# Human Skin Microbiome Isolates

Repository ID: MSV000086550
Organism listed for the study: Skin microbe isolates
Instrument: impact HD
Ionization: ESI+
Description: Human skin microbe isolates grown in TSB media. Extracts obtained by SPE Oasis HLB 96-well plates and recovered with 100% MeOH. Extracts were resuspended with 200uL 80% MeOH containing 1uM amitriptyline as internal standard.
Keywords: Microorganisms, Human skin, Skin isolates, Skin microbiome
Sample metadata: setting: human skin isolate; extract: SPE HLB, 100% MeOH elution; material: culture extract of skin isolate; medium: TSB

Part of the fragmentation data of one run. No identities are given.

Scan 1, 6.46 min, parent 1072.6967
m/z: 371.0996 523.4680 829.5235 1072.6948
Abundance: 1 1 1 100

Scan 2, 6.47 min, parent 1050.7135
m/z: 86.0634 199.1621 227.1597 229.1044 245.1697 342.1923 352.2411 360.2009 370.2512 437.2707 455.2812 456.2814 465.3309 473.2914 483.3381 568.3701 578.4133 596.4265 597.4279 681.4527 699.4683 700.4675 710.5197 711.4523 824.5385 937.6285 1032.7047 1050.7120
Abundance: 12 18 31 14 18 39 23 12 19 12 54 13 20 11 35 23 11 33 15 13 100 44 14 16 13 17 13 67

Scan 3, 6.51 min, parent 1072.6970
m/z: 1072.6968
Abundance: 100

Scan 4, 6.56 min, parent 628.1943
m/z: 73.0122 167.0352 207.0138 223.0462 224.0477 225.0254 226.0266 266.9831 268.9655 281.0385 283.2509 284.9970 285.9986 286.9970 299.0489 300.0502 303.0078 341.0066 355.0613 356.0612 357.0596 358.0590 359.0198 360.0207 361.0168 371.0893 429.0828 625.0367
Abundance: 8 7 8 51 14 36 8 14 9 13 9 48 16 11 42 16 7 10 100 41 28 9 24 10 9 15 10 13

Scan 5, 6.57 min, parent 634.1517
m/z: 223.0462 224.0445 225.0429 226.0319 284.9974 285.9969 286.9912 287.9996 299.0513 301.0475 302.0468 303.0445 343.0063 355.0597 356.0595 357.0573 358.0609 359.0553 361.0160 362.0174 374.0889 432.0826 634.1506
Abundance: 10 4 6 7 5 5 11 6 8 9 6 5 7 4 13 21 13 12 13 10 6 5 100

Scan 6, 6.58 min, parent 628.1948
m/z: 73.0114 91.0255 149.0216 167.0316 223.0462 224.0455 225.0255 226.0256 266.9862 281.0379 282.0360 284.9972 285.9986 286.9938 299.0503 300.0505 301.0489 303.0103 341.0100 355.0604 356.0599 357.0597 359.0202 360.0224 371.0917 373.0851 430.0858 625.0342
Abundance: 7 5 9 9 56 14 32 5 12 15 7 40 18 6 50 17 10 8 6 100 39 23 33 9 14 6 5 9

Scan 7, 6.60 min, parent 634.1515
m/z: 73.0134 223.0466 225.0267 225.0448 227.0247 267.9861 285.9904 286.9937 287.9945 299.0433 300.0552 301.0430 356.0593 357.0549 358.0588 362.0184 374.0930 634.1508
Abundance: 6 10 16 13 8 7 8 7 10 8 6 13 13 30 19 13 7 100

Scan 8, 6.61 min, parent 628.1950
m/z: 73.0120 149.0203 167.0327 223.0455 224.0476 225.0255 226.0249 266.9876 281.0379 282.0364 283.2544 284.9975 285.9997 286.9961 299.0497 300.0497 301.0458 303.0054 341.0091 355.0608 356.0614 357.0593 359.0201 360.0217 371.0926 373.0744 429.0813 625.0377
Abundance: 12 9 12 71 11 35 10 18 21 7 11 43 15 8 68 23 14 11 8 100 41 27 36 12 16 8 7 24

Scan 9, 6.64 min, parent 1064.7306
m/z: 86.0627 199.1596 227.1564 229.1031 340.2483 342.1913 366.2534 384.2647 409.2750 455.2838 456.2897 479.3459 497.3550 568.3680 610.4412 611.4417 624.4595 685.4465 699.4671 700.4678 723.5371 725.4701 838.5639 951.6467 1036.7327 1037.7474 1046.7145 1064.7268
Abundance: 21 20 21 17 13 29 21 23 24 71 15 16 21 26 36 22 11 30 100 37 17 11 18 17 12 11 13 96

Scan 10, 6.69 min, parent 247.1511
m/z: 70.0300 83.0266 98.0301 107.0304 120.0518 124.0602 125.0609 148.0624 154.0499 165.0896 189.0922
Abundance: 2 4 2 9 11 100 5 29 6 8 3

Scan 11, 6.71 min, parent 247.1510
m/z: 98.0303 107.0305 120.0520 121.0536 124.0595 125.0632 148.0622 154.0488 165.0903 172.0878 189.0925
Abundance: 6 7 11 2 100 5 21 7 10 3 4

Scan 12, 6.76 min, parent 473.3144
m/z: 249.0522 250.0561 251.0337 252.0331 305.1190 306.1219 307.0969 361.1829 362.1873 363.1670 417.2493 418.2492 471.3131
Abundance: 39 3 10 3 58 13 7 100 32 6 15 6 3

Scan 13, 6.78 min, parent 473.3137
m/z: 184.8694 249.0521 250.0591 251.0288 252.0356 305.1191 306.1211 307.0968 308.0984 361.1848 362.1870 363.1653 417.2527 418.2521 470.3100 471.3145
Abundance: 4 32 9 15 8 74 15 17 5 100 32 9 15 5 4 6

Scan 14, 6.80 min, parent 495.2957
m/z: 158.1284 441.2148 493.2311 495.2954
Abundance: 4 4 4 100

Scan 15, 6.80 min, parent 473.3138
m/z: 249.0508 251.0321 252.0326 305.1173 306.1216 307.0960 361.1833 362.1890 363.1677 363.1878 417.2510 418.2538 471.3169
Abundance: 37 31 6 95 24 14 100 37 11 13 14 5 5

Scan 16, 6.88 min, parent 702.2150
m/z: 73.0119 149.0221 167.0330 194.9833 223.0470 224.0487 225.0252 266.9866 281.0378 282.0388 284.9969 285.9986 297.0698 299.0500 300.0492 341.0093 355.0600 356.0643 357.0600 359.0188 360.0219 361.0168 371.0920 372.0936 373.0683 429.0843 430.0883 431.0835
Abundance: 11 10 11 22 38 11 17 8 11 7 41 8 11 69 15 13 100 49 21 47 15 11 21 14 7 18 9 7

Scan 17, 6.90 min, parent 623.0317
m/z: 125.9647 269.9233 287.9360 289.9309 290.9151 291.9252 309.9398 311.9363 329.9480 331.9434 333.9381 351.9515 353.9465 373.9551 391.9685 393.9644 395.9596 413.9702 415.9664 455.9837 457.9779 475.9902 477.9853 478.9839 540.0038 541.0074 558.0146 623.0318
Abundance: 5 5 5 9 5 5 4 4 5 13 4 10 5 6 4 28 6 16 15 22 7 25 41 4 100 7 33 83

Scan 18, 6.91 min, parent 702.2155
m/z: 73.0114 149.0211 167.0325 194.9840 223.0460 224.0475 225.0262 266.9858 281.0380 284.9973 285.9983 297.0696 299.0495 300.0494 301.0504 341.0089 355.0607 356.0623 357.0583 359.0184 360.0208 361.0189 371.0923 372.0910 373.0705 429.0811 430.0849 431.0812
Abundance: 7 11 13 12 51 13 23 15 10 39 11 9 50 15 9 14 100 38 20 58 14 10 24 10 8 21 10 8

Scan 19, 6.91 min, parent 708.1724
m/z: 223.0470 225.0376 281.0377 284.9991 285.9972 286.9976 299.0468 299.2431 301.0487 355.0605 356.0583 357.0538 358.0612 359.0204 359.0571 360.0205 361.0204 362.0148 431.0828 432.0825 495.2598 496.2754 537.4863 538.4988 551.3228 607.3862 663.4503 708.1696
Abundance: 10 8 5 7 7 5 7 5 16 9 14 18 13 10 9 6 8 8 5 6 7 5 17 7 6 11 7 100

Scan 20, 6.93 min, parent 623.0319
m/z: 125.9644 204.9557 267.9278 269.9224 287.9352 289.9310 290.9148 291.9253 311.9374 329.9484 331.9436 333.9414 351.9511 353.9461 373.9574 393.9643 395.9615 413.9707 415.9666 455.9825 457.9790 475.9900 477.9857 478.9837 540.0040 541.0056 558.0148 623.0317
Abundance: 4 3 4 5 4 8 5 5 4 5 15 4 10 5 5 22 4 15 15 21 7 25 36 5 100 10 34 77

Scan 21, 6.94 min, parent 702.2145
m/z: 149.0210 167.0331 194.9823 223.0466 224.0452 225.0261 266.9874 281.0386 284.9968 285.9989 286.9967 297.0676 299.0500 300.0502 301.0474 341.0085 355.0610 356.0606 357.0575 359.0191 360.0179 361.0211 371.0931 372.0937 373.0785 429.0825 430.0868 431.0837
Abundance: 9 9 9 40 8 15 8 12 32 4 7 6 50 13 8 13 100 32 19 49 10 8 19 7 6 24 7 6

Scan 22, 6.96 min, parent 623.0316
m/z: 125.9648 269.9241 274.9190 287.9344 289.9311 290.9156 291.9274 309.9407 311.9362 329.9477 331.9442 351.9508 353.9463 373.9567 391.9662 393.9633 395.9602 413.9707 415.9651 455.9828 457.9804 475.9886 477.9854 478.9820 540.0038 541.0071 558.0153 623.0314
Abundance: 4 5 5 5 9 5 5 4 4 5 14 10 6 4 4 26 4 16 15 22 6 27 40 4 100 8 35 86

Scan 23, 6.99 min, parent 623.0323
m/z: 269.9232 287.9348 289.9306 290.9133 291.9256 311.9361 329.9471 331.9435 333.9410 351.9515 352.9374 353.9462 373.9559 393.9635 395.9593 413.9705 415.9663 455.9828 457.9774 475.9892 477.9847 478.9799 494.0011 540.0040 541.0076 558.0161 623.0319
Abundance: 6 5 8 5 4 4 4 13 4 9 4 4 4 22 5 18 13 23 7 23 42 4 3 100 10 34 83

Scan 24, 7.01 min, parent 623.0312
m/z: 269.9233 274.9186 287.9354 289.9303 290.9145 291.9268 311.9368 329.9487 331.9446 333.9405 351.9515 352.9389 353.9472 371.9594 373.9550 393.9639 395.9604 413.9705 415.9663 455.9837 457.9778 475.9900 477.9855 540.0042 541.0092 558.0149 559.0204 623.0314
Abundance: 6 3 4 7 4 4 4 4 15 4 9 4 4 3 6 24 4 15 15 19 7 23 41 100 9 34 3 80

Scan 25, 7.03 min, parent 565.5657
m/z: 69.0348 281.2827 282.2666 283.2701 284.2768 299.2931 300.2991 309.3148 310.2999 311.3023 327.3249 328.3312 565.5640
Abundance: 2 18 100 18 5 19 8 13 88 25 14 3 4

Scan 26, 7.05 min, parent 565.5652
m/z: 133.0371 203.1247 281.2842 282.2658 283.2684 284.2745 299.2937 300.2958 309.3123 310.2991 311.3018 327.3270 328.3292 565.5634
Abundance: 3 3 15 100 25 4 16 5 17 98 35 18 6 4

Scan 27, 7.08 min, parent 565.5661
m/z: 133.0383 281.2828 282.2668 283.2701 284.2773 299.2936 300.2958 309.3155 310.2992 311.3038 312.3130 327.3282 328.3307 565.5613
Abundance: 3 18 100 22 4 21 4 17 99 23 3 15 4 3

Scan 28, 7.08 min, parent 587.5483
m/z: 127.0095 255.2141 558.0149 585.4344 586.0430 587.5491
Abundance: 2 2 11 5 6 100

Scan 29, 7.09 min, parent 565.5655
m/z: 281.2814 282.2663 283.2701 299.2937 300.2988 309.3170 310.2991 311.3017 312.3067 327.3267 328.3306 565.5656
Abundance: 16 100 21 15 7 16 93 22 3 18 4 3

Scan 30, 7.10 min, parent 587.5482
m/z: 475.9853 476.9972 558.0157 585.4299 586.0466 587.5475
Abundance: 2 2 13 4 3 100

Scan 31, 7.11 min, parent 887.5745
m/z: 299.2465 300.2517 645.3503 646.3483 647.3583 887.5730
Abundance: 5 2 13 4 1 100

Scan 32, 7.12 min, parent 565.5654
m/z: 133.0381 281.2812 282.2657 283.2701 284.2735 299.2933 300.2994 309.3160 310.2996 311.3010 312.3072 327.3256 328.3305 565.5660
Abundance: 2 16 96 22 2 18 4 13 100 20 3 18 5 3

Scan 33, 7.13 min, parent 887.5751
m/z: 299.2479 300.2503 323.1394 365.0953 645.3474 646.3586 647.3408 887.5753
Abundance: 2 2 1 1 15 6 1 100

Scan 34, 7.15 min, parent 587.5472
m/z: 255.2169 310.3054 455.9847 475.9924 558.0211 585.4824 587.5478
Abundance: 1 1 1 2 7 2 100

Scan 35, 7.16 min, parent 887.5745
m/z: 194.9833 645.3452 647.3416 887.5742
Abundance: 4 9 3 100

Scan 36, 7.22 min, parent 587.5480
m/z: 363.0535 475.1788 475.9859 476.1808 532.2478 558.0121 586.0461 587.5475
Abundance: 1 2 1 1 1 4 2 100

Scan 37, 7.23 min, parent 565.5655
m/z: 281.2817 282.2667 283.2688 284.2744 299.2931 300.2959 309.3158 310.2991 311.3024 312.3064 327.3259 328.3313 565.5631
Abundance: 15 99 20 3 16 3 15 100 25 4 16 5 4

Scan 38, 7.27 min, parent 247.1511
m/z: 83.0274 98.0295 107.0308 120.0548 124.0600 148.0617 149.0664 154.0516 165.0897 189.0899
Abundance: 6 3 6 6 100 22 3 4 11 3

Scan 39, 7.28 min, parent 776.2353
m/z: 73.0112 149.0218 167.0325 223.0477 224.0470 225.0270 266.9865 281.0380 284.9946 285.9991 297.0699 299.0490 300.0498 301.0483 341.0080 355.0600 356.0606 357.0586 359.0196 360.0201 361.0163 371.0932 372.0939 373.0778 415.0287 429.0823 430.0824 445.1149
Abundance: 6 5 11 30 7 13 8 10 35 9 9 51 16 6 13 100 37 23 42 11 9 22 10 7 6 17 9 6

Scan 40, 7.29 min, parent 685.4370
m/z: 685.4376
Abundance: 100

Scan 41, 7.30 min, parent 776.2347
m/z: 73.0120 149.0207 167.0335 223.0479 225.0255 266.9842 281.0381 284.9966 285.9966 297.0691 299.0516 300.0501 301.0466 341.0079 355.0608 356.0617 357.0597 359.0197 360.0210 361.0173 371.0922 372.0937 373.0810 415.0322 429.0834 430.0847 445.1147 446.1142
Abundance: 8 11 13 40 15 8 17 34 10 8 66 18 12 17 100 38 25 57 19 11 27 8 8 8 27 12 8 7

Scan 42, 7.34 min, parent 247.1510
m/z: 83.0277 98.0302 107.0310 120.0539 124.0600 125.0616 148.0625 154.0499 165.0897 189.0914
Abundance: 4 6 8 12 100 7 35 5 9 5

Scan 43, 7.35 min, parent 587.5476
m/z: 393.9552 558.0139 584.2805 586.0345 587.5469
Abundance: 2 11 2 3 100

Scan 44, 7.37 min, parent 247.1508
m/z: 70.0305 83.0282 98.0279 107.0311 120.0524 124.0597 125.0627 148.0628 149.0652 153.0417 154.0500 165.0892
Abundance: 2 3 3 12 8 100 7 20 2 3 6 7

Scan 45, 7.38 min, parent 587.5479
m/z: 123.0150 137.0303 558.0173 585.4531 587.5457
Abundance: 2 2 13 3 100

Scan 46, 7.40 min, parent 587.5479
m/z: 455.9873 475.9857 558.0150 559.0139 587.5475
Abundance: 4 3 17 3 100

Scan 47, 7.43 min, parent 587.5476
m/z: 455.9771 475.9922 558.0144 559.0168 586.0425 587.5497
Abundance: 3 3 11 2 4 100

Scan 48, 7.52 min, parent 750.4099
m/z: 194.9823 693.3449 709.3813 710.3851 711.3839 712.3864 713.3820
Abundance: 5 3 100 56 52 22 4

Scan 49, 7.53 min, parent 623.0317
m/z: 125.9642 269.9230 287.9345 289.9301 290.9153 291.9275 309.9407 329.9473 331.9437 333.9388 351.9499 353.9484 371.9615 373.9550 393.9636 395.9587 413.9703 415.9671 455.9821 457.9802 475.9896 477.9850 478.9825 494.0012 540.0041 541.0070 558.0145 623.0316
Abundance: 4 5 5 10 5 5 4 4 13 4 12 5 3 4 27 5 15 14 20 7 22 41 4 4 100 9 35 72

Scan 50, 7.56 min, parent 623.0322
m/z: 125.9641 269.9237 274.9192 287.9335 289.9300 290.9146 291.9264 309.9397 311.9366 329.9485 331.9443 333.9396 351.9516 353.9468 373.9565 393.9636 395.9583 411.9742 413.9704 415.9666 455.9821 457.9786 475.9887 477.9851 540.0032 541.0048 558.0143 623.0319
Abundance: 4 5 4 5 8 5 5 4 4 4 14 4 9 4 4 23 4 4 15 15 21 5 26 42 100 9 32 82

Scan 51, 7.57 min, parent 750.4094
m/z: 693.3475 694.3490 695.3403 709.3815 710.3851 711.3809 712.3833 713.3819 750.4097
Abundance: 3 2 2 100 42 53 22 5 3
